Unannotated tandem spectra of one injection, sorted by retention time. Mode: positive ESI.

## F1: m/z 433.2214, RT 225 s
107.048:32 | 131.047:18 | 133.065:9 | 147.078:9 | 171.083:8 | 173.094:10 | 187.109:22 | 245.137:9 | 307.168:100 | 308.172:11 | 349.180:20 | 361.175:25 | 362.183:14 | 379.199:9

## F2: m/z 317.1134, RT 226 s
98.973:36 | 121.097:30 | 124.993:37 | 149.061:61 | 158.996:32 | 162.045:33 | 170.991:32 | 184.073:32 | 185.036:59 | 255.067:34 | 260.091:32 | 275.160:36 | 289.093:31 | 317.114:100

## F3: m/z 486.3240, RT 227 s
129.086:38 | 134.091:19 | 147.098:43 | 155.098:21 | 161.123:19 | 183.096:17 | 207.171:17 | 233.106:18 | 250.082:19 | 319.118:18 | 341.228:20 | 459.285:19 | 484.318:32 | 486.330:100

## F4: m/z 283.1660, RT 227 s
107.050:37 | 143.053:51 | 147.081:37 | 153.127:40 | 167.052:46 | 179.032:47 | 189.130:50 | 221.103:42 | 223.094:41 | 227.108:37 | 247.292:46 | 248.136:38 | 263.165:43 | 283.163:100

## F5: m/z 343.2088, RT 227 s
84.966:67 | 98.052:63 | 133.046:66 | 163.075:100 | 181.040:84 | 205.084:58 | 231.170:56 | 234.090:58 | 239.092:56 | 270.086:66 | 301.009:59 | 306.163:61 | 325.090:79 | 325.198:74

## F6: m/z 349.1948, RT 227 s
131.913:13 | 180.151:13 | 187.079:14 | 195.089:13 | 205.122:14 | 223.132:14 | 235.131:15 | 253.150:13 | 274.070:18 | 282.152:15 | 294.215:14 | 315.090:12 | 347.170:13 | 349.197:100

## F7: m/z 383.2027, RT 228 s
89.056:50 | 103.085:52 | 123.041:62 | 147.072:43 | 169.099:46 | 247.141:43 | 249.142:51 | 281.031:45 | 290.216:56 | 335.222:45 | 374.165:45 | 381.187:83 | 381.219:69 | 383.204:100

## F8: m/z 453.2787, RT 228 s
133.090:19 | 167.094:21 | 181.044:23 | 204.092:22 | 241.088:19 | 287.179:19 | 300.130:19 | 315.097:19 | 329.124:19 | 385.068:19 | 399.744:22 | 451.226:53 | 451.261:97 | 453.281:100

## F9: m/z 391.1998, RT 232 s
125.089:33 | 189.111:29 | 189.132:29 | 203.082:28 | 227.129:75 | 245.136:54 | 261.151:29 | 297.148:31 | 334.160:28 | 357.130:38 | 373.183:100 | 385.908:33 | 389.204:30 | 389.249:95

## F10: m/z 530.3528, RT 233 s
87.044:16 | 89.059:21 | 103.076:41 | 129.093:14 | 133.094:17 | 142.051:16 | 193.090:13 | 227.225:14 | 237.099:14 | 259.019:14 | 276.058:14 | 415.184:13 | 527.788:15 | 530.352:100

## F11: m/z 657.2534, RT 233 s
181.048:100 | 182.050:25 | 184.071:69 | 195.106:36 | 199.054:34 | 249.055:23 | 320.195:29 | 325.088:29 | 343.105:49 | 388.155:25 | 459.209:37 | 565.320:26 | 655.335:26 | 657.251:36

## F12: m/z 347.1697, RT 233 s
121.103:92 | 142.122:99 | 178.090:97 | 195.106:93 | 198.220:96 | 223.144:88 | 241.169:81 | 246.015:88 | 257.179:88 | 260.105:88 | 270.138:100 | 283.096:81 | 305.159:97 | 338.144:99

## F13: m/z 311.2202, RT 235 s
79.050:58 | 83.048:63 | 99.044:62 | 137.092:100 | 155.105:95 | 177.094:58 | 191.150:69 | 193.160:77 | 205.093:57 | 209.115:65 | 246.155:57 | 269.081:57 | 275.197:57 | 293.205:80

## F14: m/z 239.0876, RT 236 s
85.025:20 | 86.078:17 | 95.050:16 | 109.065:20 | 109.098:16 | 137.094:21 | 149.090:18 | 157.001:19 | 158.101:20 | 187.077:27 | 218.098:17 | 221.141:24 | 222.999:14 | 239.088:100

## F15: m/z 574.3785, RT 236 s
124.081:13 | 160.208:14 | 167.081:12 | 173.083:15 | 184.071:12 | 202.118:12 | 207.108:12 | 245.180:12 | 361.147:24 | 549.770:14 | 550.675:13 | 557.359:17 | 571.312:12 | 574.376:100

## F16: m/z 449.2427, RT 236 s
167.069:20 | 169.086:24 | 195.117:16 | 227.123:19 | 237.104:21 | 245.140:26 | 261.132:16 | 383.176:17 | 414.193:20 | 429.211:20 | 430.222:20 | 431.230:31 | 447.231:31 | 449.241:100

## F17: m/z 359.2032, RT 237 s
143.102:13 | 154.094:11 | 161.052:13 | 170.065:11 | 175.084:12 | 184.071:11 | 224.179:13 | 269.074:13 | 281.098:12 | 303.148:14 | 308.372:15 | 319.197:11 | 343.193:14 | 359.201:100

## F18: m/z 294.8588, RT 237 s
102.089:100 | 123.116:82 | 124.118:41 | 133.087:42 | 143.093:41 | 145.047:66 | 147.104:42 | 157.048:64 | 187.022:42 | 193.136:69 | 202.108:77 | 223.820:42 | 240.071:45 | 250.158:81

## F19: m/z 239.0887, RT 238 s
121.103:25 | 130.997:21 | 137.066:21 | 146.098:20 | 186.064:26 | 186.083:20 | 190.145:30 | 204.072:30 | 207.011:22 | 211.922:20 | 218.078:20 | 221.085:20 | 226.136:26 | 239.089:100

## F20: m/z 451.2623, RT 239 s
80.096:51 | 140.072:43 | 172.944:44 | 254.071:42 | 265.135:46 | 289.157:42 | 303.196:46 | 309.211:42 | 310.271:43 | 335.181:94 | 433.260:53 | 442.767:49 | 449.211:68 | 449.250:100

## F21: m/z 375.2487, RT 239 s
102.069:4 | 125.080:4 | 145.090:4 | 188.076:4 | 193.092:6 | 195.951:4 | 198.182:7 | 242.210:100 | 243.211:26 | 244.211:9 | 245.142:4 | 257.116:4 | 272.224:5 | 375.253:18

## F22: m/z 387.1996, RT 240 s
85.025:62 | 125.093:89 | 137.064:63 | 139.037:63 | 143.072:74 | 167.102:61 | 208.122:61 | 224.081:65 | 236.093:65 | 295.100:100 | 316.125:59 | 354.281:96 | 385.227:59 | 385.254:76

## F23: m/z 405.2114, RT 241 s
141.087:17 | 199.097:18 | 213.109:31 | 217.108:23 | 227.129:16 | 228.132:14 | 231.121:42 | 245.139:17 | 270.242:19 | 385.194:13 | 385.230:13 | 387.200:50 | 388.197:20 | 403.232:100

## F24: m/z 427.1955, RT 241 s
151.046:27 | 151.075:19 | 167.060:19 | 183.100:19 | 200.080:22 | 209.070:23 | 210.086:38 | 257.035:19 | 265.102:26 | 333.224:18 | 351.261:20 | 400.680:20 | 425.209:24 | 427.195:100

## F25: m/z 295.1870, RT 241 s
99.079:53 | 101.057:58 | 102.099:53 | 123.111:50 | 145.105:53 | 167.068:48 | 168.100:52 | 203.086:54 | 209.156:54 | 216.116:51 | 224.100:54 | 254.043:57 | 279.139:100 | 295.189:78

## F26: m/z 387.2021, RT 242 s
114.120:73 | 151.053:62 | 157.088:83 | 161.062:73 | 171.119:57 | 193.136:100 | 208.079:57 | 227.125:74 | 253.151:66 | 293.688:55 | 319.087:60 | 323.820:57 | 324.214:58 | 384.928:56

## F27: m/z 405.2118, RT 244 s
177.056:50 | 187.101:47 | 197.096:51 | 199.127:48 | 203.131:56 | 217.107:60 | 227.129:61 | 245.129:100 | 270.233:56 | 369.191:52 | 385.223:92 | 387.198:68 | 388.207:53 | 403.215:59

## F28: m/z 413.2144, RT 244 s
99.084:13 | 100.054:13 | 181.127:13 | 186.137:14 | 193.120:13 | 207.099:14 | 214.057:13 | 223.138:13 | 227.126:18 | 271.280:14 | 291.117:13 | 397.208:18 | 411.190:26 | 413.216:100

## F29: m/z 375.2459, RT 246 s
96.064:10 | 112.081:10 | 125.095:13 | 195.070:11 | 198.183:27 | 199.186:18 | 212.199:19 | 217.143:14 | 234.121:10 | 242.210:100 | 297.107:10 | 359.236:15 | 373.218:10 | 375.250:18

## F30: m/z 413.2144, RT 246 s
110.070:13 | 125.060:12 | 125.095:18 | 227.130:13 | 236.129:12 | 249.149:12 | 255.169:11 | 272.138:12 | 317.214:13 | 387.154:12 | 411.199:31 | 411.231:20 | 411.266:12 | 413.212:100

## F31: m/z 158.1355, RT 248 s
97.072:8 | 100.075:19 | 114.090:21 | 115.078:13 | 122.085:10 | 127.980:11 | 128.107:41 | 129.109:14 | 141.089:10 | 142.124:28 | 144.096:10 | 154.120:11 | 156.139:13 | 158.133:100

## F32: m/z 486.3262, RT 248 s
97.104:10 | 99.045:11 | 103.075:22 | 117.099:8 | 121.066:9 | 133.085:10 | 147.107:24 | 164.093:9 | 167.105:9 | 233.160:9 | 325.094:9 | 364.221:8 | 427.166:8 | 486.327:100

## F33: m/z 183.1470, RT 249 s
97.966:33 | 128.962:29 | 131.971:26 | 137.094:25 | 141.956:26 | 156.141:100 | 159.070:39 | 159.969:30 | 160.072:31 | 165.095:31 | 167.140:26 | 180.055:35 | 181.097:28 | 183.149:100

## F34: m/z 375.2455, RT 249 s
123.122:17 | 143.098:23 | 198.183:40 | 210.071:16 | 212.209:16 | 217.143:55 | 217.177:17 | 242.210:100 | 243.220:21 | 251.309:16 | 326.131:18 | 355.213:22 | 359.237:81 | 375.245:36

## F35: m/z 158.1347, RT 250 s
100.072:11 | 106.035:15 | 114.092:22 | 115.993:12 | 116.974:12 | 128.107:68 | 129.107:12 | 131.086:11 | 141.084:12 | 142.120:27 | 143.129:11 | 154.126:12 | 156.170:12 | 158.134:100

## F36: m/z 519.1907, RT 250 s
87.044:7 | 117.088:6 | 158.088:7 | 163.048:7 | 211.063:6 | 212.197:11 | 256.128:6 | 334.742:7 | 345.150:10 | 359.169:9 | 447.262:6 | 498.516:6 | 517.301:6 | 519.194:100

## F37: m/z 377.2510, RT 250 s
97.098:69 | 100.122:53 | 127.077:63 | 139.117:54 | 143.104:59 | 193.109:55 | 198.175:54 | 217.148:100 | 240.071:59 | 242.212:79 | 247.179:59 | 309.210:57 | 359.247:73 | 374.989:58

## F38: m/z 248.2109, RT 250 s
85.100:6 | 101.059:6 | 108.093:6 | 123.116:17 | 140.140:8 | 173.124:7 | 184.133:5 | 185.083:5 | 186.118:5 | 194.118:6 | 201.039:5 | 226.076:6 | 229.137:5 | 248.209:100

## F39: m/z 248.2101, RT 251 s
99.043:4 | 121.095:4 | 122.105:4 | 123.118:4 | 127.075:4 | 140.143:4 | 161.001:4 | 190.129:5 | 195.034:5 | 203.118:4 | 205.079:4 | 210.088:4 | 227.255:5 | 248.210:100

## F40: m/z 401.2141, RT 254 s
125.095:32 | 139.110:36 | 145.050:32 | 158.096:32 | 165.085:31 | 173.056:33 | 175.115:34 | 199.139:35 | 212.103:34 | 214.063:34 | 216.086:35 | 294.083:36 | 367.212:34 | 401.211:100

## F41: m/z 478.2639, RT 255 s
137.059:41 | 164.101:28 | 173.101:29 | 176.069:27 | 225.168:29 | 236.084:29 | 261.109:29 | 299.130:27 | 385.163:28 | 417.156:27 | 434.188:40 | 457.163:33 | 459.242:43 | 478.263:100

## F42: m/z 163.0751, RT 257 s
91.862:46 | 103.057:59 | 105.035:100 | 118.956:18 | 128.045:60 | 131.045:51 | 133.042:66 | 136.079:45 | 143.998:45 | 163.076:69

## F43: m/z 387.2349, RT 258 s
81.072:55 | 87.873:53 | 139.046:76 | 149.097:69 | 171.107:100 | 177.168:56 | 218.063:53 | 227.054:71 | 282.241:90 | 295.082:71 | 342.096:52 | 351.200:92 | 385.230:68 | 387.234:58

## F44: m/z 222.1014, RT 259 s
79.022:100 | 79.057:73 | 85.067:68 | 97.104:81 | 119.051:71 | 137.024:67 | 142.051:71 | 151.109:75 | 164.085:65 | 184.068:96 | 190.088:100 | 205.122:67 | 213.043:79 | 213.089:64

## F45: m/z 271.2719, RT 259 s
82.076:6 | 88.082:8 | 123.080:6 | 124.118:13 | 129.088:6 | 153.114:6 | 155.142:17 | 193.139:8 | 197.152:6 | 199.105:6 | 212.200:100 | 213.201:14 | 222.100:7 | 271.273:61

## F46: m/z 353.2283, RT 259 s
99.076:15 | 103.069:15 | 163.040:16 | 167.124:15 | 177.128:16 | 181.081:18 | 193.128:15 | 293.162:16 | 301.150:19 | 307.849:18 | 315.188:16 | 333.208:19 | 351.214:19 | 353.229:100

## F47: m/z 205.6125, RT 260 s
81.069:54 | 101.085:48 | 138.150:42 | 144.079:50 | 145.105:46 | 168.964:61 | 176.095:98 | 177.167:68 | 178.112:40 | 186.102:50 | 194.104:95 | 195.122:66 | 203.114:100 | 204.064:44

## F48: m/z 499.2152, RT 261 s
145.107:8 | 167.102:8 | 171.100:8 | 187.107:9 | 187.143:9 | 205.118:10 | 227.126:9 | 241.104:12 | 394.701:9 | 443.193:11 | 456.291:10 | 497.227:18 | 497.277:10 | 499.219:100

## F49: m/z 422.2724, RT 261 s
125.092:37 | 183.107:30 | 196.051:32 | 222.094:29 | 243.146:31 | 245.131:30 | 246.087:29 | 295.083:31 | 303.193:30 | 369.233:30 | 387.229:100 | 388.237:31 | 405.240:41 | 405.296:29

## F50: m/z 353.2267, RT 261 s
86.041:66 | 113.058:63 | 133.099:67 | 149.102:77 | 155.110:67 | 160.996:65 | 187.108:71 | 197.124:69 | 219.136:100 | 223.043:63 | 269.120:67 | 300.237:66 | 337.161:67 | 337.202:63

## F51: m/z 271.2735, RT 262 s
97.067:39 | 133.062:27 | 143.096:27 | 149.054:26 | 163.111:54 | 191.116:28 | 212.204:76 | 212.233:28 | 213.193:26 | 227.136:25 | 241.141:31 | 252.133:26 | 262.100:31 | 271.275:100

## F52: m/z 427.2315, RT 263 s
79.052:34 | 93.068:38 | 99.039:43 | 109.059:34 | 123.083:36 | 150.055:51 | 167.066:53 | 221.097:42 | 249.113:35 | 261.065:34 | 273.173:39 | 425.215:37 | 425.252:69 | 427.227:100

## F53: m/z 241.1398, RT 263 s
117.069:23 | 139.072:28 | 164.078:24 | 176.072:24 | 186.224:22 | 193.079:38 | 206.114:24 | 221.083:25 | 222.122:25 | 224.138:27 | 225.162:27 | 235.098:23 | 238.233:28 | 241.138:100

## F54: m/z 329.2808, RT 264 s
146.081:27 | 165.042:30 | 165.144:27 | 175.019:27 | 175.073:27 | 212.199:67 | 226.217:100 | 231.020:28 | 232.115:31 | 247.102:37 | 283.207:29 | 300.148:30 | 305.149:29 | 311.175:28

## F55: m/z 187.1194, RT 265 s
77.006:11 | 79.022:8 | 84.091:12 | 95.046:11 | 105.069:8 | 108.943:8 | 121.071:11 | 127.092:8 | 130.093:12 | 145.014:13 | 156.058:10 | 160.994:10 | 163.116:9 | 187.119:100

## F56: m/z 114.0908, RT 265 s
107.213:23 | 114.091:100

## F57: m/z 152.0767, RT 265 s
97.993:62 | 118.051:65 | 123.080:38 | 124.052:89 | 125.053:46 | 125.095:56 | 128.054:41 | 129.060:100 | 135.081:37 | 138.021:51 | 139.044:63 | 141.072:48 | 144.127:50 | 150.076:71

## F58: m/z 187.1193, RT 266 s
90.906:18 | 107.085:13 | 125.093:13 | 129.050:13 | 145.954:11 | 151.109:14 | 161.047:14 | 163.112:14 | 163.134:13 | 164.108:12 | 169.127:11 | 178.132:12 | 181.127:11 | 187.120:100

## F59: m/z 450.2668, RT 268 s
125.095:32 | 135.120:29 | 165.090:38 | 217.097:34 | 217.142:29 | 227.128:53 | 245.031:32 | 245.140:100 | 250.182:32 | 351.223:32 | 361.682:29 | 397.201:44 | 415.227:85 | 439.727:30

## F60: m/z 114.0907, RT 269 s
79.977:11 | 114.090:100

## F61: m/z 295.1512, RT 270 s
108.087:52 | 137.094:52 | 139.072:49 | 151.104:43 | 163.099:44 | 204.092:89 | 213.093:51 | 241.116:62 | 256.294:48 | 272.086:57 | 277.166:43 | 285.149:58 | 292.126:62 | 295.150:100

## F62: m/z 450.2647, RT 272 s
130.043:42 | 147.070:79 | 155.069:45 | 227.127:61 | 247.082:50 | 250.154:54 | 292.146:62 | 307.190:46 | 320.088:49 | 338.016:45 | 390.144:49 | 415.237:60 | 421.205:47 | 450.259:100

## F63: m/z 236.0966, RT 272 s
95.083:94 | 109.106:59 | 125.095:58 | 139.074:53 | 178.119:100 | 192.082:48 | 214.106:55 | 217.177:48 | 218.108:49 | 220.176:57 | 223.067:60 | 223.126:47 | 227.123:62 | 236.094:62

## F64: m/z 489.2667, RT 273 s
125.091:39 | 191.103:45 | 202.115:38 | 205.104:37 | 227.128:79 | 229.127:38 | 245.138:55 | 265.230:44 | 267.102:38 | 301.168:100 | 453.244:83 | 471.259:76 | 473.266:44 | 487.256:50

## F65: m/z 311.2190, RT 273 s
92.062:44 | 99.049:44 | 135.118:45 | 181.129:48 | 192.030:46 | 196.190:51 | 215.041:46 | 233.072:48 | 275.201:71 | 293.211:100 | 297.855:54 | 309.160:53 | 309.206:62 | 311.216:56

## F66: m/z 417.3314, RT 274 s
99.047:11 | 104.072:10 | 133.110:6 | 191.067:8 | 227.168:9 | 314.268:100 | 315.269:24 | 325.202:7 | 385.216:11 | 385.728:7 | 401.216:9 | 415.186:9 | 415.228:9 | 417.332:14

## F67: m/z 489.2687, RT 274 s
89.068:57 | 107.089:56 | 119.095:63 | 125.102:58 | 160.047:56 | 193.137:63 | 223.094:70 | 335.184:71 | 345.044:56 | 365.196:57 | 373.128:57 | 423.849:71 | 471.245:100 | 472.272:57

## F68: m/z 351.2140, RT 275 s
109.094:39 | 123.111:42 | 143.105:39 | 171.124:43 | 177.133:51 | 199.100:50 | 242.102:46 | 313.174:46 | 318.696:47 | 333.189:51 | 343.167:42 | 349.184:56 | 349.266:43 | 351.216:100

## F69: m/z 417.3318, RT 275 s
101.063:16 | 111.086:12 | 127.109:13 | 133.083:12 | 141.037:12 | 151.116:13 | 244.123:12 | 245.136:16 | 279.158:13 | 314.268:100 | 315.271:36 | 357.709:12 | 396.670:12 | 401.257:22

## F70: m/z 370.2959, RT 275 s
97.104:38 | 107.083:39 | 163.107:48 | 221.159:53 | 246.286:68 | 247.083:39 | 269.107:50 | 273.130:48 | 274.146:38 | 301.182:38 | 319.215:41 | 334.121:38 | 359.162:38 | 370.301:100

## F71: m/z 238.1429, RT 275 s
81.069:68 | 159.030:74 | 170.123:67 | 175.039:83 | 184.101:78 | 192.196:100 | 196.982:67 | 201.057:71 | 201.085:87 | 203.054:92 | 211.202:64 | 214.104:83 | 217.119:92 | 229.099:80

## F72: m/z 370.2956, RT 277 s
123.119:24 | 147.077:15 | 193.117:20 | 199.133:15 | 201.144:15 | 211.158:14 | 212.136:15 | 217.135:15 | 232.072:15 | 293.211:15 | 320.654:15 | 335.204:16 | 348.219:17 | 370.294:100

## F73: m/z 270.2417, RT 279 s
169.107:36 | 193.153:38 | 199.175:37 | 208.068:36 | 212.107:36 | 219.121:34 | 226.097:36 | 226.213:54 | 228.080:36 | 247.101:41 | 252.161:36 | 255.158:88 | 260.134:34 | 270.239:100

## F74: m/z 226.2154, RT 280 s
90.976:15 | 109.102:18 | 133.106:16 | 144.003:15 | 149.092:17 | 165.034:17 | 186.105:20 | 189.124:15 | 203.108:18 | 203.176:15 | 214.093:17 | 215.117:17 | 223.064:18 | 226.214:100

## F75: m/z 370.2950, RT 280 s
95.081:19 | 101.057:17 | 107.083:17 | 109.105:15 | 121.099:15 | 123.113:15 | 163.109:16 | 200.133:15 | 230.131:16 | 245.146:25 | 245.918:15 | 259.099:16 | 353.231:20 | 370.293:100

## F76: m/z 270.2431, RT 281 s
114.094:82 | 141.084:69 | 158.124:100 | 159.017:71 | 163.135:73 | 165.065:83 | 167.102:71 | 181.057:69 | 181.162:64 | 190.088:74 | 230.228:70 | 245.068:63 | 253.172:69 | 267.102:81

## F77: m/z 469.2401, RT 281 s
95.083:48 | 100.052:27 | 123.048:24 | 214.080:21 | 245.143:26 | 260.124:22 | 282.149:33 | 325.160:22 | 366.146:22 | 423.219:21 | 426.113:21 | 467.175:22 | 467.238:37 | 469.243:100

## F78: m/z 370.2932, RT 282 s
89.062:13 | 94.078:12 | 95.094:12 | 124.111:12 | 135.078:13 | 140.082:16 | 152.103:11 | 208.822:14 | 216.124:14 | 217.080:12 | 317.157:13 | 361.172:13 | 368.253:35 | 370.296:100

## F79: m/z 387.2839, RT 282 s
112.094:9 | 114.089:10 | 141.086:9 | 203.105:11 | 226.211:11 | 240.230:100 | 241.230:17 | 258.137:10 | 270.234:9 | 308.138:9 | 313.117:9 | 374.208:9 | 385.220:8 | 385.280:8

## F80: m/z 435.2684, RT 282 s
167.119:15 | 185.102:15 | 230.162:18 | 250.148:14 | 254.112:16 | 264.186:14 | 314.205:19 | 335.262:16 | 371.693:15 | 399.235:16 | 417.214:19 | 433.123:16 | 433.275:16 | 435.264:100

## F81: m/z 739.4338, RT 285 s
226.218:20 | 325.119:8 | 339.168:7 | 345.269:28 | 345.344:8 | 346.270:10 | 367.255:100 | 368.261:19 | 369.267:9 | 395.168:77 | 396.169:17 | 397.157:9 | 537.243:8 | 737.490:10

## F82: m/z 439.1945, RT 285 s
97.064:26 | 163.046:15 | 171.147:16 | 177.099:16 | 229.038:15 | 240.219:15 | 250.138:19 | 257.148:16 | 300.172:17 | 310.688:16 | 319.278:23 | 367.265:16 | 437.252:25 | 439.194:100

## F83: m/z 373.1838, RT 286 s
111.046:19 | 129.050:24 | 147.065:15 | 155.069:26 | 173.080:73 | 180.078:15 | 207.136:16 | 227.039:15 | 242.205:32 | 245.136:22 | 276.124:16 | 301.185:16 | 311.876:15 | 373.187:100

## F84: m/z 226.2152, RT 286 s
136.993:26 | 137.096:32 | 143.996:31 | 155.036:25 | 181.057:31 | 191.958:25 | 195.108:29 | 197.082:25 | 197.101:26 | 200.048:24 | 203.113:28 | 209.159:26 | 215.079:57 | 226.214:100

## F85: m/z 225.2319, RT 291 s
112.066:7 | 137.963:7 | 166.098:8 | 182.983:8 | 189.118:3 | 191.144:5 | 198.858:10 | 201.145:10 | 207.145:5 | 225.231:100

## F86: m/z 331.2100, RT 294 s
84.082:49 | 107.085:61 | 125.095:72 | 135.111:40 | 139.077:42 | 147.114:60 | 149.063:43 | 171.121:46 | 189.106:100 | 213.034:42 | 249.111:51 | 313.208:42 | 315.182:52 | 329.282:91

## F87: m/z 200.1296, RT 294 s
83.080:47 | 109.094:52 | 109.907:36 | 114.949:55 | 137.131:37 | 145.102:35 | 155.105:53 | 166.052:49 | 173.116:57 | 174.122:49 | 181.076:44 | 190.074:57 | 196.123:38 | 200.126:100

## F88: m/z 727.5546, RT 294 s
100.865:21 | 154.915:22 | 217.099:44 | 240.230:100 | 261.096:25 | 294.315:25 | 299.236:27 | 303.200:22 | 336.162:22 | 343.283:46 | 367.293:47 | 368.306:23 | 381.257:31 | 725.440:57

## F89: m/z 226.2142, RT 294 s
95.089:78 | 153.137:34 | 174.046:57 | 182.075:100 | 183.136:59 | 186.026:58 | 189.113:37 | 193.081:65 | 195.025:57 | 203.040:67 | 205.099:71 | 221.141:65 | 223.100:66 | 226.216:74

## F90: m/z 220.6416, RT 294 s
98.975:14 | 131.009:30 | 161.132:30 | 178.116:25 | 179.096:32 | 183.063:38 | 191.122:23 | 197.012:29 | 199.057:26 | 200.131:100 | 201.149:32 | 209.130:35 | 219.097:21

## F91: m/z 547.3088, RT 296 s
157.079:41 | 227.126:47 | 285.152:39 | 341.194:59 | 360.207:39 | 373.221:68 | 374.219:40 | 414.099:39 | 439.043:43 | 511.285:58 | 511.316:42 | 529.301:100 | 545.328:72 | 547.308:68

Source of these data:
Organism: Homo sapiens
MS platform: maXis
Study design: Forensic study of skin chemistry from swabs of volunteers' hands (fingers and palm) and of their personal objects such as phones, keys and wallets. Samples come from many healthy volunteers, analysed by LC-MS/MS.
Sample: method: C18 reverse phase, ESI positive, maXis Impact HD; material: skin swab, index finger; extract: ethanol-water (1:1); clinical group: healthy
Data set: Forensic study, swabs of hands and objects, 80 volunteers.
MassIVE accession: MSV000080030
